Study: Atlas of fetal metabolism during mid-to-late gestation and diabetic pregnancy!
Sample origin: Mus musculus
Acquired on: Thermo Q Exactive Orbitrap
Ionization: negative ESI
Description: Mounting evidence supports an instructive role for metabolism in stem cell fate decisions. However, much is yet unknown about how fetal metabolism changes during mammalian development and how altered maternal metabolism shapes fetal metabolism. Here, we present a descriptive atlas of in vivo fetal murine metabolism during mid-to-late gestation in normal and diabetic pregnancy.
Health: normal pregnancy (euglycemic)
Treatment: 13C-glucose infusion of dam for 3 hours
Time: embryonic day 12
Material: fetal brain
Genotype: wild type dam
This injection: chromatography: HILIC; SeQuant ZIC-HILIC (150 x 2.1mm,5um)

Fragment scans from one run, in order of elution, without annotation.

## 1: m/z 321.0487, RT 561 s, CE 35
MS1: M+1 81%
#1 63.903;9
#2 72.053;12
#3 78.957;39
#4 87.065;10
#5 96.968;100
#6 149.076;9
#7 205.052;24

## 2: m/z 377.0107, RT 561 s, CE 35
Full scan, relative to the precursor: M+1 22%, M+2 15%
#1 75.007;7
#2 78.957;32
#3 89.023;2
#4 96.968;4
#5 135.028;100
#6 168.989;19

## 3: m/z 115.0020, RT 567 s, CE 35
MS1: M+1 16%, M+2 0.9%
#1 59.012;3
#2 68.994;6
#3 71.012;100
#4 71.049;9
#5 72.015;10
#6 115.002;11

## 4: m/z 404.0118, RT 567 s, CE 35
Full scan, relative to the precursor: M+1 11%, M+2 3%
#1 79.955;6
#2 106.979;5
#3 124.006;100
#4 152.001;89
#5 195.990;12

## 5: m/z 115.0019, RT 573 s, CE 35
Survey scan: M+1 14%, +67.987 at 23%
#1 59.012;10
#2 60.992;48
#3 72.968;25
#4 73.028;100
#5 74.992;10
#6 99.007;8

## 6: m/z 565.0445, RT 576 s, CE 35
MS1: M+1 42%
#1 78.957;100
#2 96.968;60
#3 111.018;11
#4 138.978;6
#5 150.978;7
#6 158.924;20
#7 176.934;3
#8 192.989;4
#9 211.000;17
#10 241.010;18
#11 272.956;20
#12 280.021;9
#13 305.016;4
#14 320.977;8
#15 323.027;53
#16 384.983;10

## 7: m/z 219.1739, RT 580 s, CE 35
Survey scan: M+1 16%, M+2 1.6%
#1 78.957;2
#2 219.174;100

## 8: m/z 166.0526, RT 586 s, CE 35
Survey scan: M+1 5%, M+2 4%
#1 68.994;15
#2 79.956;36
#3 80.963;3
#4 166.053;100

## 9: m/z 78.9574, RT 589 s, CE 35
#1 62.963;1
#2 78.957;100

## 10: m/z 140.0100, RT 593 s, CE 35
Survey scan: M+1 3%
#1 74.992;3
#2 78.957;100
#3 122.905;5
#4 140.010;6

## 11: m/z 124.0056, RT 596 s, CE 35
#1 79.956;43
#2 100.109;5
#3 124.006;100

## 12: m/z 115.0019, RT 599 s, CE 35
#1 59.012;13
#2 60.992;56
#3 71.049;6
#4 72.968;29
#5 73.028;100
#6 74.992;12
#7 81.892;7
